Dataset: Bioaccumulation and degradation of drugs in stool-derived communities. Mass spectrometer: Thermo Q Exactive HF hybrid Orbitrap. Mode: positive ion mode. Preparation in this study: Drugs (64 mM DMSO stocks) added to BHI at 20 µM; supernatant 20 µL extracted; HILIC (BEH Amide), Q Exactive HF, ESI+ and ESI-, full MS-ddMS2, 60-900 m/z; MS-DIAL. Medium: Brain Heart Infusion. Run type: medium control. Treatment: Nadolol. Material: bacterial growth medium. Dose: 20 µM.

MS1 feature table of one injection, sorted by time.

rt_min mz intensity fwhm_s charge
1.45 81.017 1.5e6 4 -
1.45 110.035 8.7e5 8 -
1.45 338.342 5.7e5 28 -
1.45 222.087 5.6e5 10 -
1.45 81.045 3.7e5 7 -
1.45 213.100 6.8e5 8 -
1.47 215.102 1.6e6 15 -
1.47 312.028 1.1e6 7 -
1.47 212.115 4.0e5 2 -
1.47 417.141 3.6e5 5 -
1.48 218.102 4.4e6 5 1
1.48 225.160 1.1e6 13 -
1.48 248.102 1.1e6 9 1
1.48 267.077 1.0e6 10 -
1.48 572.308 7.7e5 11 1
1.48 395.159 5.7e5 5 -
1.48 240.084 5.5e5 5 -
1.48 128.046 3.6e5 8 -
1.49 206.046 1.8e6 8 -
1.49 200.092 1.3e6 14 -
1.49 222.020 7.6e5 9 -
1.49 158.154 6.3e5 45 -
1.49 307.150 5.9e5 11 -
1.50 312.134 2.0e6 12 -
1.50 454.230 4.0e5 5 -
1.51 84.081 1.7e6 20 1
1.51 178.097 1.4e6 10 1
1.51 218.085 8.3e5 11 -
1.51 384.347 7.3e5 47 -
1.52 127.039 1.1e6 10 -
1.52 186.076 7.0e5 12 -
1.52 105.111 3.3e5 6 -
1.53 181.061 1.1e6 7 -
1.53 426.190 8.0e5 5 -
1.53 198.087 6.7e5 8 -
1.53 287.163 6.4e5 5 -
1.53 558.292 3.8e5 7 -
1.53 154.050 3.7e5 6 -
1.54 104.107 3.9e6 7 -
1.54 130.086 3.6e6 9 1
1.54 154.086 3.0e6 9 1
1.54 290.153 1.8e6 7 1
1.54 118.123 1.7e6 7 -
1.54 181.097 1.4e6 10 -
1.54 142.123 1.1e6 12 -
1.54 229.122 9.7e5 5 -
1.54 134.096 4.9e5 6 -
1.54 151.123 3.8e5 8 -
1.55 267.145 2.5e6 10 1
1.55 332.200 8.7e5 5 -
1.55 150.091 6.9e5 16 -
1.55 61.273 3.7e5 8 -
1.55 94.065 2.0e6 2 -
1.55 256.118 3.5e5 10 -
1.56 230.048 1.2e6 6 -
1.56 305.153 5.6e5 3 -
1.56 323.124 3.4e5 7 -
1.57 191.048 3.1e6 6 1
1.57 154.097 1.7e6 7 -
1.57 71.086 4.4e5 9 -
1.57 70.066 4.1e5 33 -
1.57 269.161 3.6e5 6 -
1.57 121.076 1.8e6 5 1
1.57 145.076 1.5e6 6 -
1.57 130.123 9.3e5 7 -
1.57 366.185 7.7e5 4 1
1.57 273.123 4.0e5 6 -
1.57 224.996 3.7e5 11 -
1.58 319.118 4.5e6 3 1
1.58 60.045 3.0e6 7 -
1.58 225.123 9.1e5 12 -
1.58 144.102 8.3e5 10 -
1.59 98.097 1.2e6 7 -
1.59 101.108 1.0e6 9 -
1.59 138.091 8.4e5 9 -
1.59 192.149 3.8e5 5 -
1.60 237.160 1.5e6 8 1
1.60 81.017 1.4e6 17 -
1.60 380.150 1.4e6 3 1
1.60 361.173 7.7e5 3 -
1.60 174.076 3.5e5 7 -
1.60 259.144 7.9e5 16 -
1.60 88.076 6.4e5 11 -
1.60 228.134 6.3e5 8 -
1.60 138.103 4.2e5 5 -
1.60 310.176 4.2e5 9 -
1.60 236.165 4.1e5 5 -
1.60 423.132 3.6e5 5 -
1.60 98.072 3.3e5 12 -
1.61 125.071 4.1e6 12 -
1.61 148.097 3.7e6 9 1
1.61 141.102 2.8e6 6 1
1.61 211.108 2.1e6 3 1
1.61 212.128 1.4e6 9 1
1.61 257.128 1.1e6 5 -
1.61 209.128 1.0e6 7 -
1.61 155.118 8.5e5 6 -
1.61 235.987 7.3e5 5 -
1.61 417.096 7.2e5 4 -
1.61 239.175 6.4e5 15 -
1.61 116.107 6.3e5 11 -
1.61 230.140 5.7e5 30 -
1.61 235.108 5.5e5 7 -
1.61 215.995 5.2e5 4 -
1.61 345.213 5.1e5 5 -
1.61 373.245 5.0e5 5 -
1.61 135.618 3.9e5 5 -
1.61 199.144 3.6e5 8 -
1.61 202.144 3.4e5 10 -
1.62 140.082 2.1e6 5 -
1.62 195.149 1.4e6 8 1
1.62 232.145 8.8e5 8 -
1.62 288.192 6.1e5 6 -
1.62 250.129 4.6e5 9 -
1.62 95.069 3.8e5 5 -
1.62 463.241 2.0e6 3 1
1.62 570.314 1.2e6 4 1
1.62 271.166 8.8e5 12 -
1.62 623.340 6.8e5 7 -
1.62 287.070 5.5e5 4 -
1.62 204.087 4.9e5 9 -
1.62 383.167 3.8e5 5 -
1.62 244.131 3.5e5 6 -
1.62 592.295 3.4e5 4 -
1.63 197.128 1.3e6 6 -
1.63 338.080 1.1e6 8 1
1.63 374.174 7.7e5 5 -
1.63 218.102 7.2e5 4 -
1.63 364.223 6.5e5 4 -
1.63 60.783 5.8e5 5 -
1.63 384.085 5.4e5 8 -
1.63 645.322 3.6e5 4 -
1.64 165.102 1.4e6 8 1
1.64 315.145 1.2e6 7 -
1.64 284.161 9.7e5 6 -
1.64 119.035 9.7e5 8 -
1.64 277.013 9.1e5 6 -
1.64 265.117 5.9e5 7 -
1.64 376.187 5.8e5 8 1
1.64 439.255 5.8e5 11 -
1.64 185.092 5.6e5 11 -
1.64 316.150 5.1e5 7 -
1.64 60.784 4.2e5 4 -
1.64 331.224 4.1e5 5 -
1.64 350.169 4.0e5 6 -
1.64 195.113 1.9e6 5 1
1.64 343.059 8.4e5 7 -
1.64 539.180 6.4e5 4 1
1.64 360.213 6.1e5 10 -
1.64 117.066 5.0e5 5 -
1.64 135.618 4.7e5 3 -
1.64 188.165 4.6e5 8 -
1.64 781.306 4.3e5 2 -
1.64 538.324 3.9e5 5 -
1.65 507.243 1.4e6 4 1
1.65 227.150 1.2e6 6 -
1.65 275.160 7.3e5 7 -
1.65 457.266 4.6e5 8 1
1.65 302.171 4.5e5 13 -
1.65 146.096 4.4e5 4 -
1.65 536.308 4.1e5 7 -
1.66 222.112 4.5e6 6 1
1.66 354.134 3.1e6 4 1
1.66 169.061 2.4e6 4 -
1.66 136.033 2.0e6 4 -
1.66 428.214 1.1e6 3 -
1.66 136.089 1.0e6 5 -
1.66 136.093 9.0e5 4 -
1.66 221.076 7.7e5 5 -
1.66 340.169 7.5e5 3 -
1.66 136.507 5.6e5 5 -
1.66 103.055 4.9e5 5 -
1.66 352.173 4.5e5 5 -
1.66 176.107 4.4e5 6 -
1.66 124.076 3.4e5 7 -
1.66 60.045 4.0e6 4 -
1.66 97.076 3.2e6 6 -
1.66 113.108 1.0e6 7 -
1.66 171.113 9.6e5 7 -
1.66 285.144 6.5e5 5 -
1.66 115.087 6.3e5 6 -
1.66 541.123 5.9e5 3 -
1.66 340.023 5.7e5 4 -
1.66 253.155 5.3e5 5 -
1.66 158.092 4.9e5 4 -
1.66 126.074 4.2e5 4 -
1.66 293.147 4.0e5 3 -
1.66 166.072 3.5e5 6 -
1.67 379.172 2.9e6 2 1
1.67 229.118 2.3e6 7 -
1.67 258.135 1.6e6 2 -
1.67 241.062 8.8e5 3 -
1.67 99.056 5.2e5 4 -
1.67 89.060 5.2e5 9 -
1.67 216.102 5.0e5 4 -
1.67 136.075 4.1e5 9 -
1.68 74.097 4.0e6 2 -
1.68 155.082 2.9e6 6 -
1.68 217.118 9.4e5 11 -
1.68 281.033 5.9e5 4 -
1.68 415.198 5.0e5 4 -
1.68 484.076 4.3e5 2 -
1.68 377.100 4.2e5 2 -
1.68 147.113 3.5e5 5 -
1.68 159.028 4.5e6 3 -
1.68 273.084 3.9e6 3 1
1.68 278.114 2.6e6 5 1
1.68 61.040 1.7e6 5 -
1.68 345.002 1.3e6 4 -
1.68 175.002 1.3e6 3 -
1.68 295.066 1.0e6 3 -
1.68 264.138 7.2e5 4 -
1.68 175.119 6.5e5 8 -
1.68 355.118 3.6e5 2 -
1.68 381.049 3.5e5 3 -
1.69 111.056 3.2e6 15 -
1.69 192.159 2.8e6 7 1
1.69 113.035 2.1e6 4 -
1.69 182.104 1.5e6 3 -
1.69 128.082 1.3e6 4 -
1.69 170.092 8.8e5 3 -
1.69 267.170 7.7e5 8 -
1.69 189.113 4.9e5 7 -
1.69 95.049 4.8e5 4 -
1.69 322.126 4.1e5 2 -
1.69 165.079 3.9e5 3 -
1.70 138.043 3.2e6 4 -
1.70 102.103 2.9e6 4 -
1.70 120.056 2.7e6 4 -
1.70 284.139 2.0e6 6 -
1.70 213.123 1.9e6 8 1
1.70 211.144 1.4e6 10 -
1.70 236.971 1.4e6 3 -
1.70 486.176 1.3e6 2 -
1.70 225.160 1.3e6 4 -
1.70 179.118 1.0e6 11 -
1.70 245.077 8.4e5 4 -
1.70 277.997 8.4e5 5 -
1.70 259.079 8.2e5 3 -
1.70 237.097 6.6e5 3 -
1.70 257.150 6.5e5 5 -
1.70 221.128 5.9e5 6 -
1.70 282.155 5.8e5 3 -
1.70 152.071 4.8e5 4 -
1.70 210.135 4.8e5 2 -
1.70 185.128 4.7e5 5 -
1.70 211.090 4.5e5 3 -
1.70 261.087 3.9e5 3 -
1.70 180.102 3.9e5 4 -
1.70 327.008 3.8e5 4 -
1.70 260.186 3.7e5 4 -
1.70 324.228 3.6e5 3 -
1.70 612.351 3.5e5 3 -
1.70 195.099 3.5e5 3 -
1.70 110.020 3.6e6 8 -
1.70 254.123 2.2e6 3 -
1.70 144.081 2.2e6 3 -
1.70 118.123 1.8e6 5 -
1.70 161.107 7.1e5 3 -
1.70 163.060 5.8e5 3 -
1.70 566.092 5.5e5 3 -
1.70 297.146 4.8e5 2 -
1.70 133.061 4.3e5 2 -
1.70 170.118 3.7e5 2 -
1.71 146.071 3.3e6 4 1
1.71 100.112 1.9e6 6 -
1.71 158.027 1.4e6 27 -
1.71 458.062 1.0e6 3 -
1.71 302.114 8.3e5 3 -
1.71 269.338 7.9e5 4 -
1.71 101.034 3.8e5 2 -
1.72 137.053 9.0e5 3 -
1.72 346.187 5.5e5 6 -
1.72 222.085 4.9e5 4 -
1.72 145.061 4.1e5 2 -
1.72 67.026 3.9e6 5 -
1.72 363.050 2.2e6 6 -
1.72 163.087 4.9e5 5 -
1.72 156.138 4.6e5 10 -
1.73 215.093 4.7e6 39 -
1.73 128.107 2.9e6 5 -
1.73 160.108 1.7e6 4 -
1.73 467.199 1.3e6 3 -
1.73 589.120 1.1e6 4 -
1.73 141.001 1.1e6 13 -
1.73 313.162 1.1e6 3 -
1.73 171.149 1.0e6 77 -
1.73 350.156 9.5e5 4 -
1.73 319.161 8.0e5 3 -
1.73 144.113 7.4e5 3 -
1.73 67.276 6.1e5 4 -
1.73 274.274 6.0e5 4 -
1.73 534.103 5.5e5 2 -
1.73 213.135 4.3e5 4 -
1.73 87.092 3.5e5 4 -
1.74 83.061 4.2e6 6 -
1.74 368.029 2.8e6 7 -
1.74 136.076 1.2e6 3 -
1.74 296.033 9.7e5 5 -
1.74 201.106 8.5e5 4 -
1.74 124.076 6.4e5 4 -
1.74 193.064 4.7e5 6 -
1.74 522.103 2.3e6 3 -
1.74 271.112 5.4e5 3 -
1.74 67.277 5.3e5 4 -
1.74 130.050 4.1e5 6 -
1.75 116.144 2.3e6 20 -
1.75 201.087 1.2e6 3 -
1.75 245.128 9.0e5 5 -
1.75 382.166 8.2e5 4 -
1.75 635.161 7.2e5 2 -
1.75 266.878 6.9e5 4 -
1.75 309.228 5.8e5 4 -
1.76 113.726 2.1e6 3 -
1.76 213.087 1.2e6 4 -
1.76 229.097 1.0e6 6 -
1.76 269.186 9.9e5 4 -
1.76 440.108 9.5e5 3 -
1.76 195.160 8.9e5 4 -
1.76 186.124 8.6e5 4 -
1.76 89.507 6.3e5 8 -
1.76 86.072 5.6e5 2 -
1.76 230.144 3.5e6 4 -
1.76 100.087 6.9e5 2 -
1.77 435.082 1.9e6 4 -
1.77 103.131 1.1e6 19 -
1.77 149.023 4.2e5 27 -
1.78 261.145 1.1e6 5 -
1.78 255.017 1.0e6 4 -
1.78 327.050 6.4e5 4 -
1.78 197.140 6.1e5 2 -
1.78 136.048 1.0e6 4 -
1.78 213.991 6.3e5 4 -
1.79 127.087 8.3e5 3 -
1.79 89.042 3.6e6 3 -
1.79 102.092 3.0e6 5 -
1.79 292.129 9.6e5 3 -
1.79 164.057 8.5e5 2 -
1.80 106.069 3.5e6 3 -
1.80 170.129 8.3e5 3 -
1.80 200.996 7.0e5 6 -
1.80 186.981 6.9e5 4 -
1.80 246.170 6.6e5 2 -
1.81 312.192 2.3e6 4 -
1.81 328.915 9.1e5 4 -
1.81 247.119 8.2e5 4 -
1.81 181.988 7.7e5 9 -
1.81 370.197 4.4e5 6 -
1.81 207.207 3.8e6 3 -
1.81 81.034 3.0e6 3 -
1.81 216.085 2.0e6 35 -
1.82 188.128 4.7e6 6 1
1.82 104.405 3.1e6 4 -
1.82 103.810 2.8e6 4 -
1.82 60.081 2.0e6 4 -
1.82 112.087 1.1e6 2 -
1.82 175.119 6.6e5 9 -
1.83 168.121 7.1e5 3 -
1.83 289.012 6.3e5 3 -
1.84 150.058 6.4e5 5 -
1.85 72.081 4.2e6 4 -
1.85 251.175 1.8e6 3 -
1.85 187.087 9.1e5 2 -
1.85 270.095 6.2e5 4 -
1.85 95.061 4.7e5 3 -
1.85 85.076 4.5e6 2 -
1.85 190.107 2.2e6 3 -
1.85 199.189 1.4e6 82 -
1.85 156.102 1.3e6 3 -
1.85 390.176 7.7e5 3 -
1.85 147.113 6.0e5 8 -
1.85 243.145 5.8e5 4 -
1.85 239.139 5.7e5 3 -
1.85 217.064 5.4e5 4 -
1.85 146.980 5.2e5 11 -
1.85 272.160 5.1e5 5 -
1.85 254.186 4.3e5 2 -
1.85 207.113 4.1e5 3 -
1.85 317.186 3.9e5 2 -
1.85 193.108 3.4e5 5 -
1.86 186.076 2.9e6 4 -
1.86 747.371 2.3e6 4 1
1.86 180.102 2.0e6 2 -
1.86 285.160 1.6e6 2 -
1.86 208.181 1.5e6 2 -
1.86 311.106 8.6e5 2 -
1.86 221.128 8.2e5 2 -
1.86 469.266 8.1e5 3 -
1.86 485.308 7.9e5 1 -
1.86 272.128 7.6e5 2 -
1.86 427.255 4.9e5 2 -
1.86 247.144 4.9e5 3 -
1.86 212.092 4.8e5 4 -
1.86 247.108 4.7e5 2 -
1.86 118.123 4.1e5 11 -
1.86 132.138 3.6e5 2 -
1.86 171.113 3.4e5 4 -
1.87 84.081 4.3e6 2 -
1.87 170.092 6.0e5 2 -
1.87 128.082 5.0e5 2 -
